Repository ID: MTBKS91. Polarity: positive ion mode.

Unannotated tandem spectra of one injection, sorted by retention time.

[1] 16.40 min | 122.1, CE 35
mz,intensity
104.0,999

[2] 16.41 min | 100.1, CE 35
mz,intensity
58.9,264
59.9,999
65.4,37
66.4,24
67.1,25

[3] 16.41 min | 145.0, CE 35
mz,intensity
60.0,21
86.1,20
100.1,26
102.1,300
103.9,999

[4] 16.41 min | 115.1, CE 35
mz,intensity
74.0,999
83.0,39

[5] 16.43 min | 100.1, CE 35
mz,intensity
58.8,255
59.8,999

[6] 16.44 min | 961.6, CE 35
mz,intensity
405.6,35
519.7,102
520.9,30
521.7,91
522.7,22
681.8,999
682.7,479
683.4,833
684.3,313
799.7,218
800.6,105

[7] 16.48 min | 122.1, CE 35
mz,intensity
93.1,29
94.1,26
104.0,999

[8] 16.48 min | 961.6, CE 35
mz,intensity
405.4,32
519.5,88
520.5,23
521.5,80
522.5,20
681.7,999
682.7,469
683.4,850
684.3,317
685.4,21
799.6,212
800.6,96

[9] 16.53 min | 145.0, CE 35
mz,intensity
102.2,255
103.9,999

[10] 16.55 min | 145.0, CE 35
mz,intensity
100.1,32
102.1,292
103.9,999

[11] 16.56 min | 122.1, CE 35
mz,intensity
93.0,47
94.2,22
104.1,999
105.1,24
107.2,20

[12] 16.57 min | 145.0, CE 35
mz,intensity
60.0,21
102.2,264
103.9,999

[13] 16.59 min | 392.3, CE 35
mz,intensity
113.1,72
149.0,999
150.0,78
167.0,176
261.0,130
279.1,715
280.2,95

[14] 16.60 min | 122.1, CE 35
mz,intensity
93.2,39
94.1,25
104.1,999

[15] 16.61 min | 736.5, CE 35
mz,intensity
320.3,68
449.3,76
482.3,999
483.3,208
492.2,70
510.3,147
511.4,35
556.5,676
557.5,197
574.5,562
575.5,173
718.6,370
719.6,155
736.6,276

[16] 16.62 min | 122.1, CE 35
mz,intensity
93.1,40
104.1,999
105.2,26

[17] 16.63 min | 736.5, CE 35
mz,intensity
320.4,80
449.4,73
464.4,35
482.4,999
483.4,194
492.4,88
510.4,134
556.6,653
557.5,170
574.6,554
575.5,143
718.6,379
719.6,119
736.7,98

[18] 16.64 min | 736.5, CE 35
mz,intensity
320.3,62
449.4,89
482.3,999
483.3,265
492.3,89
510.3,136
511.3,38
556.5,679
557.5,235
574.5,529
575.4,195
718.6,331
719.5,165
736.5,346

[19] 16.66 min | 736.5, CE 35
mz,intensity
320.3,73
449.3,71
464.3,32
482.3,999
483.3,217
492.3,92
510.3,148
556.5,685
557.5,195
574.5,585
575.5,179
718.6,379
719.6,144
736.6,263

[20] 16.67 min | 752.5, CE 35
mz,intensity
736.6,772
737.6,999
738.6,226
739.6,28

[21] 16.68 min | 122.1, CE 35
mz,intensity
94.2,42
95.1,58
96.6,23
104.0,999
105.1,61

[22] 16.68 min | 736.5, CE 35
mz,intensity
320.3,84
449.3,73
482.3,999
483.3,216
492.3,90
510.3,152
511.4,37
556.5,713
557.5,203
574.5,585
575.5,212
718.6,385
719.6,149
736.5,296

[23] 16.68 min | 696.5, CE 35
mz,intensity
245.6,23
262.6,403
263.5,53
272.5,30
504.8,59
516.6,999
517.5,368
518.4,222
519.5,67
534.5,239
535.4,91

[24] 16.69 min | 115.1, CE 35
mz,intensity
74.0,999
75.0,26
83.1,45

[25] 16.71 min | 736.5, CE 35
mz,intensity
320.5,80
449.5,76
464.5,33
482.5,999
483.4,174
492.5,101
510.5,140
556.7,532
557.6,126
574.6,519
575.7,128
616.6,31
718.7,343
719.7,93

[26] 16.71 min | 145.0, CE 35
mz,intensity
100.2,23
102.1,271
103.3,23
104.0,999

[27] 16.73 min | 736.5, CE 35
mz,intensity
287.2,42
320.3,76
449.3,48
482.3,999
483.3,193
492.3,95
510.3,127
556.4,644
557.4,209
574.5,530
575.5,213
718.5,405
719.5,110
736.6,321

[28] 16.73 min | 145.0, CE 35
mz,intensity
60.0,20
100.1,24
102.1,262
104.0,999

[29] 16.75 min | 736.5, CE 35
mz,intensity
320.3,59
449.3,69
464.3,33
482.3,999
483.3,219
492.3,88
510.3,137
556.5,619
557.5,220
574.5,557
575.5,178
718.6,414
719.5,145
736.6,331

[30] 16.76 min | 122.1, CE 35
mz,intensity
78.7,24
93.2,95
94.0,65
95.7,22
104.0,999

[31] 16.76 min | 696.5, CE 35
mz,intensity
245.3,24
262.3,278
272.3,24
504.5,64
516.5,999
517.5,40
518.5,192
534.5,247

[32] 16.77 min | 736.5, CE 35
mz,intensity
320.3,62
449.3,74
482.4,999
483.3,165
492.3,96
510.3,130
556.5,660
557.5,174
574.5,565
575.5,135
616.6,31
718.6,409
719.6,122
736.6,214

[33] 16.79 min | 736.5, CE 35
mz,intensity
320.3,60
449.3,79
482.3,999
483.3,174
492.3,96
510.3,146
556.5,644
557.5,177
574.5,565
575.5,149
616.5,31
718.6,376
719.6,127
736.6,196

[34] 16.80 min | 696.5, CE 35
mz,intensity
245.3,22
262.3,283
272.3,25
504.5,61
516.5,999
517.5,35
518.5,187
534.5,251

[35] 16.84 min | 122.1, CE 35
mz,intensity
93.1,33
104.0,999

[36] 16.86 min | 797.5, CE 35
mz,intensity
519.3,999
520.2,243

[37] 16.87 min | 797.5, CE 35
mz,intensity
519.3,999
520.2,229

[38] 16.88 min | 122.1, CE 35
mz,intensity
93.1,60
94.1,35
104.0,999

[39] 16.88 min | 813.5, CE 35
mz,intensity
519.3,139
535.3,999
536.2,151
798.6,23

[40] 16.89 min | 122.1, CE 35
mz,intensity
79.0,23
93.0,78
104.1,999

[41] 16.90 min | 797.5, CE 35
mz,intensity
519.3,999
520.3,226

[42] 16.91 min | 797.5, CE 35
mz,intensity
519.3,999
520.2,226

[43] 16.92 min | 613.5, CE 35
mz,intensity
333.7,87
335.6,169
337.6,165
489.6,99
503.6,219
521.6,510
522.6,181
529.5,79
539.6,278
540.5,112
543.5,86
557.5,84
595.5,999
596.4,498

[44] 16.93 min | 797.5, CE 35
mz,intensity
519.3,999
520.2,233

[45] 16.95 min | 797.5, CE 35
mz,intensity
519.3,999
520.2,212

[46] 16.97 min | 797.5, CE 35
mz,intensity
519.3,999
520.2,249

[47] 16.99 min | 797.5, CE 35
mz,intensity
519.3,999
520.2,224

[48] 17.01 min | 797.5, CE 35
mz,intensity
519.3,999
520.2,243

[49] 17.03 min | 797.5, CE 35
mz,intensity
519.3,999
520.1,314

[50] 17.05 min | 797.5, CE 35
mz,intensity
519.3,999
520.2,232

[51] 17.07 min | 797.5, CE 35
mz,intensity
519.3,999
520.1,252

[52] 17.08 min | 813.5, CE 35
mz,intensity
335.2,34
453.4,27
489.4,29
519.4,85
520.5,29
535.2,999
536.3,129
683.4,48
777.6,27
786.5,48
787.6,28
795.7,45
797.6,54
806.6,26

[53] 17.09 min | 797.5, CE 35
mz,intensity
519.3,999
520.3,246

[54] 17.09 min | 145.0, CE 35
mz,intensity
102.2,227
103.9,999

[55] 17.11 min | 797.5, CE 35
mz,intensity
519.3,999
520.2,224

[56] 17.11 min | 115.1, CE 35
mz,intensity
73.9,999
75.1,21
83.1,34

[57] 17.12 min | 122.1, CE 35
mz,intensity
93.0,60
94.0,67
104.0,999

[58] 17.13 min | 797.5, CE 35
mz,intensity
519.3,999
520.2,233

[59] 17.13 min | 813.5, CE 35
mz,intensity
313.2,25
453.3,42
454.4,39
519.3,111
533.2,105
534.4,36
535.2,999
536.3,150
637.3,35
651.4,37
657.5,24
683.5,41
767.6,40
794.8,40

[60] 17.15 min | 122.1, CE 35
mz,intensity
93.0,62
94.0,31
104.1,999

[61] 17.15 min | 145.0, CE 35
mz,intensity
60.0,21
100.2,28
102.2,243
103.8,999

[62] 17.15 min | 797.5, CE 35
mz,intensity
519.3,999
520.2,225

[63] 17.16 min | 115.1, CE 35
mz,intensity
74.0,999
83.0,49

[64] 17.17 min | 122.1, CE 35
mz,intensity
93.0,55
94.1,55
104.0,999
105.1,61
105.9,24

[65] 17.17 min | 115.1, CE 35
mz,intensity
74.0,999
83.0,48

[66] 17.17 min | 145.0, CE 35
mz,intensity
100.2,21
102.2,284
104.0,999

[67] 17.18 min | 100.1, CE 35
mz,intensity
59.0,210
59.9,999
64.3,21
65.3,34
66.3,70

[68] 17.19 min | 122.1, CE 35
mz,intensity
94.1,48
95.1,41
104.1,999
105.1,34

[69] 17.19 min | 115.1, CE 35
mz,intensity
74.0,999
83.0,46

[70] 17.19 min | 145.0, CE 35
mz,intensity
102.2,254
103.9,999

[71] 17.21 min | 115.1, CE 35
mz,intensity
74.0,999
81.3,25
82.5,30
83.2,57

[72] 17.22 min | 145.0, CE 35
mz,intensity
102.2,268
103.9,999
126.1,23

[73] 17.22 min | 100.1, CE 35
mz,intensity
58.8,363
60.0,999
62.8,22
63.8,22
65.1,48
66.2,64
67.0,33
67.7,33

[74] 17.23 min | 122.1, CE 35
mz,intensity
93.1,113
94.0,75
95.2,79
104.0,999
112.1,21

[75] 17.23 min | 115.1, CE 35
mz,intensity
73.9,999
82.9,43

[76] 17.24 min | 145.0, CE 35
mz,intensity
102.1,276
103.8,999
126.2,24

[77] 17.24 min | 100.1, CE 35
mz,intensity
58.8,358
60.0,999
64.3,23
65.3,42
66.4,39
67.2,32

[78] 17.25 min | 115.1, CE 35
mz,intensity
74.0,999
82.0,32
83.1,90

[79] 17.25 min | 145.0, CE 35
mz,intensity
102.2,266
103.9,999
126.0,27

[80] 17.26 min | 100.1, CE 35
mz,intensity
58.8,248
59.9,999
66.0,28
66.9,25

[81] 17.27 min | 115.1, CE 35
mz,intensity
74.0,999
83.2,54

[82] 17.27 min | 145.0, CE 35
mz,intensity
100.2,20
102.2,276
103.9,999
126.0,39

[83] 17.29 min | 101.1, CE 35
mz,intensity
58.9,262
59.9,999
66.1,22

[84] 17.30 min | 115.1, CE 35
mz,intensity
73.9,999
83.2,51

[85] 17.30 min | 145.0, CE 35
mz,intensity
102.2,258
103.9,999
126.1,30

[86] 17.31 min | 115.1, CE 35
mz,intensity
74.0,999
83.0,37

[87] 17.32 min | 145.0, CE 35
mz,intensity
100.1,29
102.2,329
103.9,999
126.1,40

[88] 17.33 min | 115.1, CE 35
mz,intensity
73.9,999
83.1,34

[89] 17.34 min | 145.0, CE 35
mz,intensity
100.1,21
102.2,287
103.9,999

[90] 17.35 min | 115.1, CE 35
mz,intensity
73.9,999
83.0,47

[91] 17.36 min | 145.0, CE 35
mz,intensity
100.2,28
102.1,307
103.9,999
126.2,22
